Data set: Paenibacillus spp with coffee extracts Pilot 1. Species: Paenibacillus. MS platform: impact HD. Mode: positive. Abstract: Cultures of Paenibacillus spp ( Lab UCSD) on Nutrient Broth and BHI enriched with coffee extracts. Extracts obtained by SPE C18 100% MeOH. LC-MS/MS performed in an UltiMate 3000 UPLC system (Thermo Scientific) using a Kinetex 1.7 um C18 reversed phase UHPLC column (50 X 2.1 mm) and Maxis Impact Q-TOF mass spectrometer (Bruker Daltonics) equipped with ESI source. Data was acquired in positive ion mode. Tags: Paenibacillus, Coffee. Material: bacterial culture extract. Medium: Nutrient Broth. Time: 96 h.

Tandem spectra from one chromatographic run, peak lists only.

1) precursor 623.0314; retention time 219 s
[
- 125.9590 : 43
- 129.0698 : 33
- 247.9135 : 39
- 269.9203 : 61
- 274.9164 : 36
- 287.9322 : 40
- 289.9274 : 87
- 290.9116 : 57
- 291.9242 : 46
- 311.9341 : 42
- 329.9452 : 42
- 331.9409 : 135
- 333.9372 : 44
- 351.9486 : 94
- 352.9328 : 44
- 353.9447 : 49
- 373.9550 : 50
- 391.9675 : 36
- 393.9624 : 260
- 395.9597 : 56
- 413.9684 : 159
- 415.9643 : 164
- 455.9812 : 226
- 457.9775 : 62
- 475.9887 : 239
- 477.9843 : 386
- 478.9810 : 34
- 540.0032 : 1000
- 541.0060 : 103
- 558.0146 : 346
- 559.0153 : 35
- 623.0320 : 785
]

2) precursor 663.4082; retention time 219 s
[
- 70.0222 : 76
- 86.0572 : 22
- 183.1241 : 215
- 184.1277 : 25
- 197.1046 : 23
- 211.1215 : 80
- 229.1342 : 1000
- 230.1371 : 141
- 239.1197 : 62
- 322.1632 : 309
- 323.1663 : 58
- 342.2271 : 29
- 407.2569 : 44
- 435.2530 : 41
- 439.2854 : 48
]

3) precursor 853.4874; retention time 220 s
[
- 70.0222 : 70
- 86.0574 : 33
- 183.1240 : 1000
- 184.1273 : 102
- 211.1222 : 367
- 212.1248 : 47
- 217.1123 : 80
- 229.1343 : 70
- 231.1495 : 100
- 238.1004 : 28
- 266.0960 : 375
- 267.0988 : 55
- 296.2183 : 37
- 324.2149 : 196
- 325.2166 : 46
- 385.1779 : 732
- 386.1812 : 148
- 387.1840 : 29
- 413.1744 : 859
- 414.1783 : 188
- 415.1810 : 38
- 441.3007 : 368
- 442.3032 : 89
- 482.2346 : 96
- 483.2389 : 35
- 510.2304 : 389
- 511.2344 : 116
- 512.2390 : 27
- 595.3225 : 454
- 596.3251 : 141
- 597.3304 : 42
- 623.3196 : 444
- 624.3210 : 179
- 625.3263 : 39
- 736.4040 : 100
- 737.4066 : 53
]

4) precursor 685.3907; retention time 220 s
[
- 70.0223 : 18
- 84.0408 : 9
- 86.0569 : 17
- 110.0363 : 7
- 120.0483 : 18
- 127.0525 : 8
- 129.0697 : 19
- 136.0446 : 15
- 147.0460 : 6
- 155.0530 : 12
- 156.0499 : 7
- 169.1079 : 7
- 183.1241 : 22
- 211.1223 : 20
- 217.1125 : 8
- 226.1330 : 6
- 229.1345 : 73
- 230.1367 : 9
- 244.1082 : 11
- 245.1075 : 10
- 251.1203 : 8
- 322.1625 : 11
- 348.1792 : 13
- 360.1775 : 7
- 407.2542 : 6
- 429.2385 : 36
- 430.2437 : 7
- 457.2327 : 10
- 461.2682 : 44
- 475.2473 : 42
- 476.2469 : 7
- 571.3244 : 9
- 572.3036 : 272
- 573.3069 : 78
- 574.3120 : 22
- 685.3903 : 1000
]

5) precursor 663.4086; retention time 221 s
[
- 70.0223 : 128
- 86.0573 : 23
- 183.1239 : 208
- 184.1274 : 24
- 197.1050 : 30
- 211.1215 : 46
- 225.1036 : 20
- 229.1344 : 1000
- 230.1376 : 151
- 239.1196 : 63
- 322.1631 : 256
- 323.1670 : 51
- 342.2256 : 21
- 407.2587 : 35
- 435.2519 : 23
- 439.2846 : 37
]

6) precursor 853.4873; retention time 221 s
[
- 70.0220 : 85
- 183.1240 : 1000
- 184.1278 : 94
- 211.1221 : 459
- 212.1251 : 65
- 217.1118 : 127
- 229.1346 : 137
- 231.1501 : 121
- 245.1086 : 42
- 266.0968 : 365
- 267.0998 : 60
- 296.2188 : 37
- 324.2149 : 261
- 325.2181 : 50
- 385.1778 : 749
- 386.1810 : 173
- 387.1821 : 39
- 387.2274 : 42
- 413.1742 : 815
- 414.1769 : 206
- 439.2844 : 50
- 441.3009 : 451
- 442.3039 : 103
- 482.2349 : 102
- 510.2312 : 323
- 511.2349 : 96
- 595.3230 : 390
- 596.3276 : 139
- 623.3175 : 431
- 624.3220 : 151
- 625.3236 : 38
- 625.3735 : 41
- 685.4246 : 38
- 736.4067 : 95
- 737.4092 : 56
- 738.4584 : 43
]

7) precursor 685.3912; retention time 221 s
[
- 70.0218 : 24
- 84.0407 : 15
- 86.0581 : 34
- 110.0358 : 10
- 115.0522 : 11
- 120.0476 : 52
- 127.0558 : 12
- 129.0699 : 42
- 136.0447 : 27
- 155.0533 : 20
- 156.0475 : 15
- 167.0546 : 11
- 169.1056 : 11
- 175.0917 : 11
- 183.1232 : 46
- 197.1053 : 15
- 211.1215 : 54
- 217.1120 : 16
- 226.0982 : 18
- 229.1349 : 87
- 235.0912 : 13
- 244.1112 : 16
- 245.1096 : 19
- 263.1211 : 19
- 342.1707 : 12
- 348.1773 : 26
- 429.2407 : 34
- 457.2343 : 14
- 461.2689 : 33
- 462.2724 : 20
- 475.2463 : 43
- 476.2503 : 13
- 572.3046 : 328
- 573.3080 : 99
- 574.3107 : 13
- 685.3902 : 1000
]

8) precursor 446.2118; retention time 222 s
[
- 70.0218 : 178
- 72.0381 : 115
- 84.0412 : 159
- 86.0571 : 271
- 102.0177 : 66
- 110.0355 : 364
- 112.0522 : 113
- 115.0523 : 62
- 120.0475 : 378
- 129.0705 : 290
- 136.0458 : 135
- 156.0521 : 81
- 183.1238 : 117
- 209.0803 : 73
- 211.1218 : 91
- 223.1348 : 60
- 226.1331 : 64
- 229.1321 : 66
- 274.0865 : 77
- 283.0880 : 94
- 309.1261 : 66
- 317.1251 : 1000
- 318.1311 : 111
- 318.1485 : 120
- 326.1334 : 81
- 331.1268 : 90
- 341.1542 : 78
- 349.1400 : 84
- 373.6727 : 222
- 374.1717 : 179
- 379.1157 : 70
- 391.6817 : 192
- 392.1863 : 94
- 396.6748 : 460
- 397.1785 : 198
- 446.2098 : 154
]

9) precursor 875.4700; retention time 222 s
[
- 70.0221 : 49
- 86.0569 : 39
- 120.0478 : 53
- 129.0706 : 69
- 136.0447 : 34
- 147.0477 : 33
- 159.0597 : 30
- 169.1097 : 31
- 183.1237 : 91
- 197.1036 : 38
- 211.1222 : 173
- 212.1248 : 37
- 217.1121 : 68
- 229.1353 : 174
- 244.1131 : 47
- 245.1100 : 37
- 302.1405 : 29
- 324.2144 : 76
- 326.1603 : 35
- 326.1945 : 41
- 337.2117 : 29
- 342.1694 : 32
- 360.1812 : 52
- 390.2434 : 29
- 421.2725 : 33
- 439.2859 : 46
- 441.2386 : 39
- 441.2979 : 66
- 442.3035 : 34
- 473.2739 : 49
- 643.3241 : 33
- 730.3892 : 40
- 776.4050 : 107
- 777.3935 : 47
- 873.4924 : 71
- 875.4694 : 1000
]

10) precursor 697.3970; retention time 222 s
[
- 70.0221 : 213
- 86.0570 : 188
- 116.0355 : 73
- 120.0465 : 88
- 129.0701 : 85
- 132.0497 : 125
- 155.0526 : 63
- 183.1240 : 1000
- 184.1273 : 137
- 201.1161 : 299
- 202.1202 : 44
- 211.1218 : 653
- 212.1235 : 67
- 217.1115 : 53
- 229.1155 : 195
- 229.1305 : 184
- 231.1493 : 43
- 245.1099 : 68
- 257.1111 : 632
- 258.1148 : 117
- 324.2152 : 81
- 326.1966 : 136
- 354.1702 : 151
- 355.1706 : 70
- 356.1492 : 159
- 358.2014 : 55
- 372.1819 : 90
- 376.2118 : 99
- 439.2634 : 68
- 441.2451 : 82
- 441.2980 : 45
- 467.2593 : 156
- 468.2606 : 56
- 469.2393 : 206
- 470.2423 : 97
- 582.3308 : 47
]

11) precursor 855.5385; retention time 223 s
[
- 70.0221 : 112
- 183.1244 : 736
- 211.1220 : 686
- 212.1246 : 105
- 217.1123 : 354
- 229.1348 : 151
- 231.1497 : 207
- 245.1096 : 170
- 268.1492 : 197
- 274.1383 : 110
- 302.1359 : 157
- 324.2151 : 446
- 325.2182 : 97
- 342.1701 : 85
- 385.1772 : 172
- 387.2303 : 301
- 388.2337 : 81
- 413.1742 : 155
- 415.2256 : 171
- 441.3008 : 1000
- 442.3038 : 251
- 455.2589 : 124
- 483.2913 : 73
- 484.2870 : 130
- 512.2833 : 208
- 513.2828 : 73
- 597.3741 : 161
- 623.3177 : 87
- 625.3695 : 363
- 626.3718 : 117
- 685.4273 : 141
- 686.4353 : 83
- 710.4611 : 86
- 738.4579 : 277
- 739.4595 : 95
- 855.5371 : 781
]

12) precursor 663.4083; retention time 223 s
[
- 70.0221 : 180
- 84.0396 : 81
- 86.0565 : 259
- 110.0363 : 167
- 116.0370 : 70
- 120.0474 : 305
- 129.0703 : 274
- 136.0445 : 243
- 147.0494 : 55
- 155.0528 : 112
- 156.0488 : 73
- 159.0623 : 86
- 170.0276 : 65
- 181.0761 : 65
- 183.1252 : 475
- 184.1279 : 57
- 189.0614 : 55
- 195.0613 : 58
- 197.1035 : 62
- 209.0689 : 82
- 211.1224 : 282
- 215.1153 : 70
- 217.1109 : 112
- 226.0993 : 106
- 229.1346 : 1000
- 230.1370 : 158
- 244.1103 : 60
- 245.1076 : 82
- 263.1198 : 123
- 268.1470 : 55
- 279.1554 : 56
- 322.1646 : 297
- 341.1710 : 66
- 351.1713 : 60
- 360.1779 : 75
- 661.3827 : 62
]

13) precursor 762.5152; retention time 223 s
[
- 70.0223 : 68
- 86.0576 : 79
- 120.0459 : 41
- 129.0711 : 31
- 136.0446 : 35
- 183.1244 : 316
- 184.1272 : 42
- 185.1398 : 55
- 211.1225 : 350
- 212.1261 : 61
- 213.1376 : 130
- 229.1348 : 1000
- 230.1384 : 123
- 244.1089 : 32
- 263.1221 : 38
- 306.2016 : 33
- 308.1855 : 53
- 310.1964 : 38
- 324.2159 : 223
- 325.2157 : 46
- 326.2314 : 45
- 342.2259 : 49
- 393.2808 : 48
- 394.2944 : 33
- 421.2743 : 141
- 422.2742 : 44
- 423.2903 : 69
- 439.2848 : 258
- 440.2869 : 76
- 441.2990 : 51
- 506.3646 : 51
- 534.3620 : 107
- 535.3652 : 40
- 536.3748 : 53
- 552.3712 : 44
- 762.5158 : 152
]

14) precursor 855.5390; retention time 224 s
[
- 70.0222 : 152
- 86.0568 : 104
- 120.0469 : 131
- 155.0535 : 187
- 183.1241 : 734
- 211.1223 : 1000
- 212.1245 : 115
- 217.1131 : 444
- 229.1342 : 183
- 231.1506 : 309
- 245.1106 : 257
- 268.1482 : 252
- 274.1390 : 151
- 302.1353 : 199
- 324.2159 : 625
- 325.2182 : 116
- 387.2301 : 406
- 388.2340 : 107
- 415.2263 : 210
- 423.2910 : 118
- 441.3002 : 962
- 442.3045 : 269
- 455.2598 : 116
- 483.2896 : 100
- 484.2875 : 251
- 512.2836 : 348
- 554.3900 : 144
- 597.3757 : 236
- 625.3696 : 544
- 626.3723 : 166
- 685.4240 : 149
- 710.4617 : 120
- 724.4447 : 107
- 738.4550 : 268
- 739.4623 : 105
- 855.5395 : 754
]

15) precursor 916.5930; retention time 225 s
[
- 70.0231 : 71
- 86.0571 : 97
- 120.0456 : 76
- 155.0527 : 161
- 183.1246 : 523
- 211.1217 : 573
- 229.1344 : 1000
- 230.1380 : 139
- 263.1217 : 75
- 268.1469 : 146
- 308.1855 : 154
- 324.2147 : 125
- 337.2106 : 102
- 360.1824 : 106
- 365.2077 : 181
- 381.2413 : 61
- 393.2832 : 127
- 421.2734 : 363
- 422.2738 : 72
- 439.2851 : 584
- 440.2883 : 141
- 441.2949 : 102
- 450.2978 : 183
- 452.3160 : 109
- 473.2690 : 63
- 478.2976 : 295
- 480.3086 : 130
- 649.4299 : 417
- 650.4344 : 210
- 660.4440 : 73
- 688.4354 : 211
- 690.4579 : 84
- 913.5010 : 111
- 914.5197 : 67
- 914.5543 : 71
- 916.5920 : 541
]

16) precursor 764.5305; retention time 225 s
[
- 70.0225 : 46
- 86.0570 : 49
- 120.0464 : 29
- 129.0700 : 49
- 155.0532 : 24
- 183.1242 : 448
- 184.1283 : 55
- 185.1420 : 31
- 211.1216 : 237
- 212.1244 : 38
- 213.1378 : 85
- 226.0958 : 30
- 229.1344 : 1000
- 230.1361 : 153
- 296.2188 : 31
- 308.1829 : 38
- 310.2007 : 28
- 324.1764 : 52
- 324.2148 : 142
- 326.2291 : 33
- 338.1922 : 24
- 342.2272 : 33
- 393.2411 : 33
- 421.2365 : 197
- 422.2422 : 51
- 423.2884 : 47
- 439.2852 : 276
- 440.2864 : 74
- 441.3000 : 34
- 506.3353 : 79
- 534.3281 : 70
- 534.3555 : 59
- 535.3259 : 24
- 552.3713 : 30
- 762.5146 : 88
- 764.5269 : 43
]

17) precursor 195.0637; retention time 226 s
[
- 83.0204 : 78
- 109.0046 : 46
- 110.0361 : 272
- 123.0095 : 199
- 138.0352 : 1000
- 139.0369 : 37
- 154.0438 : 26
- 195.0630 : 266
]

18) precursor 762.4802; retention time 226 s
[
- 70.0219 : 96
- 86.0569 : 60
- 120.0475 : 37
- 129.0700 : 34
- 183.1240 : 483
- 184.1278 : 55
- 211.1216 : 145
- 212.1249 : 20
- 229.1339 : 1000
- 230.1370 : 123
- 296.2190 : 32
- 324.1796 : 81
- 324.2147 : 61
- 342.2279 : 31
- 393.2401 : 57
- 394.2454 : 29
- 421.2365 : 315
- 422.2409 : 79
- 423.2874 : 28
- 439.2825 : 144
- 440.2876 : 38
- 506.3284 : 72
- 507.3366 : 20
- 534.3248 : 61
- 535.3273 : 28
- 552.3736 : 27
]

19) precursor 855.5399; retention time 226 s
[
- 70.0215 : 142
- 86.0571 : 137
- 120.0467 : 204
- 129.0698 : 150
- 136.0445 : 170
- 155.0531 : 223
- 156.0536 : 103
- 169.1064 : 120
- 183.1243 : 732
- 211.1224 : 1000
- 212.1228 : 115
- 217.1112 : 241
- 229.1342 : 729
- 244.1125 : 132
- 245.1089 : 146
- 263.1266 : 106
- 268.1493 : 200
- 302.1333 : 157
- 310.2001 : 138
- 324.2136 : 569
- 387.2323 : 142
- 399.1945 : 135
- 421.2439 : 133
- 421.2748 : 167
- 423.2900 : 231
- 439.2851 : 141
- 441.2987 : 483
- 484.2896 : 255
- 512.2821 : 255
- 554.3854 : 205
- 597.3733 : 237
- 625.3677 : 210
- 626.3682 : 134
- 738.4619 : 108
- 853.4709 : 132
- 855.5397 : 261
]

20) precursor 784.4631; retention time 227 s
[
- 70.0224 : 42
- 86.0572 : 45
- 110.0366 : 28
- 120.0479 : 48
- 127.0556 : 23
- 129.0689 : 55
- 136.0445 : 41
- 141.0729 : 22
- 155.0516 : 29
- 156.0474 : 33
- 171.0552 : 21
- 173.0642 : 17
- 183.1237 : 43
- 187.0813 : 17
- 201.0982 : 16
- 211.1219 : 81
- 217.1133 : 26
- 226.0999 : 19
- 229.1336 : 87
- 231.1471 : 28
- 233.1066 : 19
- 244.1092 : 37
- 245.1111 : 22
- 263.1223 : 33
- 316.1510 : 21
- 326.1912 : 20
- 439.2798 : 17
- 441.2981 : 22
- 454.2076 : 20
- 461.2726 : 23
- 528.3133 : 22
- 574.3220 : 20
- 671.3735 : 144
- 672.3742 : 41
- 782.4653 : 23
- 784.4603 : 1000
]

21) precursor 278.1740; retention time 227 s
[
- 84.0409 : 60
- 91.0157 : 474
- 103.0176 : 65
- 105.0337 : 489
- 106.0373 : 49
- 115.0203 : 146
- 117.0357 : 608
- 118.0392 : 63
- 128.0294 : 49
- 129.0375 : 235
- 141.0393 : 78
- 153.0412 : 41
- 155.0569 : 366
- 156.0609 : 49
- 165.0429 : 40
- 178.0518 : 318
- 179.0592 : 343
- 180.0634 : 69
- 190.0529 : 76
- 191.0613 : 1000
- 192.0669 : 260
- 193.0763 : 162
- 202.0545 : 34
- 203.0625 : 355
- 204.0697 : 349
- 205.0780 : 592
- 206.0819 : 95
- 207.0940 : 39
- 216.0727 : 34
- 217.0799 : 129
- 218.0872 : 682
- 219.0907 : 129
- 231.0967 : 45
- 233.1121 : 641
- 234.1152 : 115
- 278.1740 : 287
]

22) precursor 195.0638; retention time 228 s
[
- 83.0199 : 70
- 109.0042 : 39
- 110.0361 : 251
- 123.0098 : 143
- 138.0353 : 1000
- 139.0388 : 36
- 154.0447 : 38
- 195.0636 : 289
]

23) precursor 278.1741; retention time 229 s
[
- 84.0409 : 54
- 91.0158 : 497
- 92.0194 : 44
- 103.0179 : 63
- 105.0338 : 558
- 106.0374 : 53
- 115.0201 : 159
- 117.0359 : 648
- 118.0393 : 70
- 128.0298 : 41
- 129.0378 : 230
- 141.0396 : 96
- 153.0405 : 51
- 155.0569 : 374
- 156.0608 : 51
- 178.0521 : 306
- 179.0593 : 344
- 180.0629 : 54
- 190.0533 : 82
- 191.0612 : 1000
- 192.0669 : 270
- 193.0761 : 142
- 202.0542 : 43
- 203.0625 : 352
- 204.0697 : 381
- 205.0779 : 523
- 206.0815 : 86
- 207.0936 : 37
- 216.0720 : 36
- 217.0793 : 137
- 218.0874 : 696
- 219.0909 : 119
- 231.0975 : 40
- 233.1123 : 579
- 234.1161 : 100
- 278.1739 : 246
]

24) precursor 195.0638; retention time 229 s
[
- 69.0024 : 20
- 83.0200 : 58
- 98.0222 : 24
- 109.0040 : 41
- 110.0363 : 262
- 123.0097 : 185
- 138.0354 : 1000
- 139.0377 : 43
- 154.0445 : 33
- 195.0638 : 270
]

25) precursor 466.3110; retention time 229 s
[
- 107.0489 : 106
- 110.0355 : 137
- 120.0491 : 116
- 129.0700 : 128
- 133.0701 : 94
- 143.0539 : 81
- 145.0711 : 151
- 147.0864 : 121
- 157.0728 : 136
- 158.0534 : 297
- 159.0882 : 154
- 171.0898 : 129
- 183.0903 : 102
- 185.1071 : 124
- 199.1238 : 263
- 201.1412 : 84
- 209.1113 : 415
- 210.1137 : 89
- 211.1247 : 247
- 213.1416 : 412
- 214.1458 : 104
- 223.1255 : 84
- 225.1441 : 134
- 227.1227 : 466
- 227.1592 : 260
- 228.1251 : 96
- 229.1378 : 102
- 241.1756 : 158
- 293.2104 : 81
- 295.2274 : 141
- 319.2291 : 581
- 320.2321 : 161
- 337.2402 : 934
- 338.2445 : 370
- 412.2761 : 1000
- 413.2780 : 410
]

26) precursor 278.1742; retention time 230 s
[
- 84.0410 : 77
- 91.0158 : 491
- 92.0192 : 44
- 103.0177 : 59
- 105.0338 : 526
- 106.0376 : 58
- 115.0200 : 159
- 117.0356 : 599
- 118.0391 : 50
- 129.0375 : 240
- 141.0389 : 93
- 153.0411 : 48
- 155.0569 : 344
- 156.0604 : 50
- 165.0425 : 36
- 178.0520 : 321
- 179.0591 : 364
- 180.0638 : 60
- 190.0536 : 81
- 191.0612 : 1000
- 192.0668 : 275
- 193.0759 : 141
- 202.0543 : 38
- 203.0624 : 330
- 204.0699 : 359
- 205.0779 : 512
- 206.0815 : 93
- 207.0921 : 39
- 216.0711 : 37
- 217.0792 : 144
- 218.0874 : 642
- 219.0911 : 113
- 231.0979 : 35
- 233.1125 : 574
- 234.1153 : 100
- 278.1739 : 226
]

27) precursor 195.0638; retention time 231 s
[
- 69.0019 : 22
- 70.0223 : 21
- 83.0203 : 74
- 98.0224 : 23
- 109.0045 : 46
- 110.0358 : 232
- 123.0098 : 131
- 138.0351 : 1000
- 139.0384 : 43
- 154.0437 : 29
- 195.0635 : 235
]

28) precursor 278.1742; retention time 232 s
[
- 84.0408 : 67
- 91.0156 : 484
- 92.0193 : 46
- 103.0172 : 59
- 105.0338 : 569
- 106.0369 : 63
- 115.0200 : 146
- 117.0359 : 607
- 118.0398 : 71
- 128.0298 : 49
- 129.0375 : 224
- 141.0396 : 103
- 153.0409 : 48
- 155.0568 : 373
- 156.0600 : 59
- 165.0428 : 44
- 178.0520 : 307
- 179.0595 : 374
- 180.0638 : 60
- 190.0532 : 76
- 191.0613 : 1000
- 192.0676 : 296
- 193.0764 : 143
- 203.0625 : 351
- 204.0696 : 337
- 205.0779 : 546
- 206.0823 : 96
- 207.0938 : 53
- 216.0721 : 38
- 217.0795 : 141
- 218.0873 : 643
- 219.0913 : 105
- 231.0973 : 44
- 233.1124 : 590
- 234.1164 : 84
- 278.1740 : 255
]

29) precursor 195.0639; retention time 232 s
[
- 83.0204 : 59
- 98.0233 : 31
- 109.0044 : 36
- 110.0360 : 270
- 123.0097 : 135
- 138.0354 : 1000
- 139.0380 : 44
- 154.0457 : 32
- 195.0636 : 256
]

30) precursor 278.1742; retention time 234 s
[
- 84.0409 : 89
- 91.0156 : 489
- 103.0187 : 70
- 105.0339 : 518
- 106.0374 : 39
- 115.0203 : 163
- 117.0358 : 645
- 118.0390 : 65
- 128.0302 : 35
- 129.0376 : 242
- 141.0394 : 87
- 153.0416 : 62
- 155.0567 : 400
- 156.0598 : 58
- 165.0440 : 37
- 178.0516 : 316
- 179.0597 : 373
- 180.0630 : 58
- 190.0529 : 80
- 191.0612 : 1000
- 192.0671 : 262
- 193.0765 : 156
- 202.0545 : 40
- 203.0623 : 375
- 204.0697 : 367
- 205.0780 : 533
- 206.0813 : 82
- 207.0923 : 47
- 216.0718 : 42
- 217.0789 : 151
- 218.0877 : 708
- 219.0914 : 119
- 231.0955 : 64
- 233.1122 : 594
- 234.1167 : 109
- 278.1735 : 240
]

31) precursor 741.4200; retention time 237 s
[
- 70.0233 : 20
- 86.0564 : 40
- 120.0471 : 31
- 183.1219 : 48
- 211.1230 : 60
- 227.0980 : 94
- 229.1306 : 24
- 231.1485 : 38
- 244.1085 : 24
- 255.0951 : 484
- 256.0978 : 96
- 283.0922 : 1000
- 284.0956 : 174
- 324.2177 : 28
- 380.1510 : 892
- 381.1524 : 241
- 382.1581 : 46
- 441.3004 : 30
- 465.2438 : 89
- 466.2444 : 39
- 493.2382 : 189
- 494.2404 : 79
- 606.3281 : 35
]

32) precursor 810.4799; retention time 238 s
[
- 70.0224 : 86
- 86.0568 : 52
- 183.1240 : 471
- 184.1259 : 40
- 211.1213 : 127
- 212.1260 : 22
- 229.1346 : 1000
- 230.1374 : 119
- 342.2260 : 26
- 344.1843 : 36
- 372.1822 : 158
- 373.1855 : 26
- 439.2841 : 132
- 440.2877 : 31
- 441.2416 : 76
- 469.2385 : 335
- 470.2419 : 81
- 471.2413 : 21
- 554.3310 : 75
- 555.3315 : 25
- 582.3265 : 68
- 583.3308 : 38
]

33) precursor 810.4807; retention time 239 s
[
- 70.0219 : 104
- 86.0568 : 85
- 183.1241 : 463
- 184.1275 : 58
- 211.1217 : 130
- 229.1345 : 1000
- 230.1374 : 119
- 231.1401 : 20
- 344.1829 : 37
- 372.1813 : 116
- 373.1862 : 38
- 439.2840 : 120
- 440.2902 : 22
- 441.2405 : 58
- 469.2390 : 279
- 470.2414 : 73
- 554.3314 : 52
- 555.3356 : 22
- 582.3260 : 60
- 583.3297 : 22
]

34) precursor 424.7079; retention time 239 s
[
- 70.0230 : 226
- 84.0405 : 196
- 86.0575 : 301
- 110.0364 : 359
- 115.0521 : 87
- 120.0471 : 324
- 129.0695 : 373
- 136.0446 : 238
- 155.0519 : 103
- 156.0518 : 91
- 159.0636 : 86
- 175.0909 : 73
- 182.9252 : 106
- 183.0865 : 77
- 184.0434 : 75
- 195.0636 : 77
- 197.1046 : 93
- 207.0922 : 69
- 211.1227 : 148
- 221.0937 : 84
- 235.1006 : 69
- 276.9333 : 127
- 294.9462 : 74
- 306.1378 : 114
- 312.1542 : 104
- 345.1625 : 99
- 346.1812 : 86
- 354.1652 : 109
- 367.6713 : 157
- 368.1620 : 1000
- 368.6639 : 413
- 369.1648 : 94
- 370.1599 : 84
- 382.1605 : 81
- 401.6963 : 71
- 424.7037 : 324
]

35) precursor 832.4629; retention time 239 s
[
- 70.0228 : 7
- 84.0403 : 7
- 86.0588 : 10
- 110.0361 : 11
- 136.0461 : 8
- 155.0561 : 13
- 171.0470 : 9
- 183.1266 : 18
- 184.1229 : 8
- 195.0685 : 6
- 211.1239 : 12
- 226.0991 : 6
- 229.1324 : 20
- 230.1408 : 8
- 264.1199 : 10
- 272.1396 : 7
- 296.2209 : 6
- 308.1781 : 8
- 324.2237 : 7
- 341.1716 : 6
- 358.2028 : 6
- 360.1945 : 6
- 365.2052 : 9
- 380.1513 : 10
- 439.2795 : 7
- 461.2691 : 19
- 469.2440 : 9
- 576.3162 : 23
- 577.3178 : 8
- 604.3134 : 13
- 622.3163 : 14
- 718.3825 : 7
- 719.3748 : 114
- 720.3830 : 42
- 721.3839 : 13
- 832.4614 : 1000
]

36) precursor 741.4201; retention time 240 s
[
- 70.0217 : 68
- 84.0377 : 38
- 86.0586 : 70
- 120.0481 : 100
- 127.0505 : 58
- 129.0710 : 216
- 136.0440 : 84
- 155.0549 : 43
- 159.0522 : 40
- 183.1243 : 137
- 189.0647 : 47
- 211.1193 : 88
- 217.1177 : 51
- 227.0991 : 61
- 228.0961 : 40
- 229.1364 : 169
- 231.1522 : 54
- 241.0975 : 42
- 244.1089 : 36
- 244.1460 : 141
- 255.0950 : 602
- 256.0963 : 72
- 263.1253 : 45
- 283.0919 : 1000
- 284.1002 : 166
- 324.2155 : 48
- 352.1514 : 39
- 380.1506 : 844
- 381.1543 : 270
- 441.3007 : 60
- 465.2368 : 38
- 466.2422 : 46
- 493.2401 : 222
- 494.2431 : 99
- 512.2892 : 49
- 553.2509 : 44
]

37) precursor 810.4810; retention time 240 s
[
- 70.0217 : 67
- 86.0573 : 75
- 110.0340 : 46
- 115.0533 : 30
- 120.0462 : 94
- 127.0523 : 35
- 129.0689 : 70
- 136.0432 : 49
- 155.0553 : 35
- 169.0718 : 33
- 175.0919 : 35
- 183.1236 : 502
- 184.1279 : 79
- 187.0821 : 34
- 195.0647 : 30
- 211.1219 : 171
- 229.1334 : 1000
- 230.1399 : 76
- 235.0964 : 35
- 263.1180 : 49
- 310.1973 : 30
- 342.2253 : 45
- 344.1823 : 39
- 345.1889 : 29
- 372.1841 : 183
- 373.1880 : 72
- 427.2576 : 30
- 439.2818 : 148
- 440.2809 : 71
- 441.2451 : 66
- 469.2404 : 386
- 470.2344 : 70
- 554.3388 : 64
- 582.3305 : 65
- 583.3281 : 44
- 600.2571 : 29
]

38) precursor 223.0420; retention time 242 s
[
- 73.0051 : 54
- 91.0180 : 41
- 98.9407 : 39
- 100.9722 : 25
- 103.0157 : 30
- 110.0349 : 153
- 112.0508 : 28
- 118.9844 : 28
- 120.0466 : 49
- 132.9812 : 31
- 134.9633 : 34
- 136.9794 : 47
- 150.9944 : 97
- 152.9711 : 27
- 162.9422 : 34
- 164.9593 : 46
- 169.0083 : 130
- 170.9889 : 43
- 178.9412 : 27
- 180.9527 : 42
- 190.9766 : 606
- 191.9761 : 148
- 192.9739 : 46
- 194.9701 : 42
- 195.0141 : 27
- 196.9494 : 104
- 198.9281 : 30
- 198.9649 : 26
- 207.0096 : 545
- 208.0098 : 80
- 208.9889 : 1000
- 209.9920 : 113
- 210.9858 : 103
- 214.9645 : 58
]

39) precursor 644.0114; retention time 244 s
[
- 70.0220 : 163
- 84.0070 : 59
- 84.0411 : 269
- 86.0562 : 80
- 102.0175 : 101
- 110.0360 : 262
- 120.0474 : 59
- 129.0688 : 305
- 136.0451 : 151
- 138.0343 : 91
- 141.0728 : 63
- 143.0521 : 81
- 155.0530 : 175
- 169.1071 : 65
- 173.0635 : 61
- 183.1248 : 185
- 195.0637 : 1000
- 196.0665 : 73
- 197.1040 : 110
- 198.1070 : 69
- 209.0708 : 60
- 211.1074 : 61
- 224.1290 : 58
- 229.1345 : 75
- 233.1027 : 75
- 309.1455 : 59
- 325.1718 : 77
- 350.1691 : 59
- 360.1790 : 65
- 363.1656 : 65
- 436.2108 : 66
- 493.1029 : 61
- 531.2841 : 225
- 602.0244 : 68
- 640.8433 : 61
- 644.0139 : 86
]

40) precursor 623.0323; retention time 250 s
[
- 125.9590 : 41
- 269.9213 : 45
- 287.9329 : 54
- 289.9275 : 88
- 290.9133 : 45
- 291.9244 : 63
- 329.9455 : 46
- 331.9414 : 129
- 333.9391 : 45
- 351.9488 : 86
- 353.9462 : 45
- 373.9551 : 53
- 393.9619 : 271
- 395.9603 : 48
- 413.9697 : 143
- 415.9648 : 167
- 455.9813 : 197
- 457.9778 : 65
- 475.9890 : 258
- 477.9844 : 358
- 478.9812 : 44
- 540.0035 : 1000
- 541.0056 : 100
- 558.0141 : 339
- 559.0161 : 38
- 623.0307 : 874
]
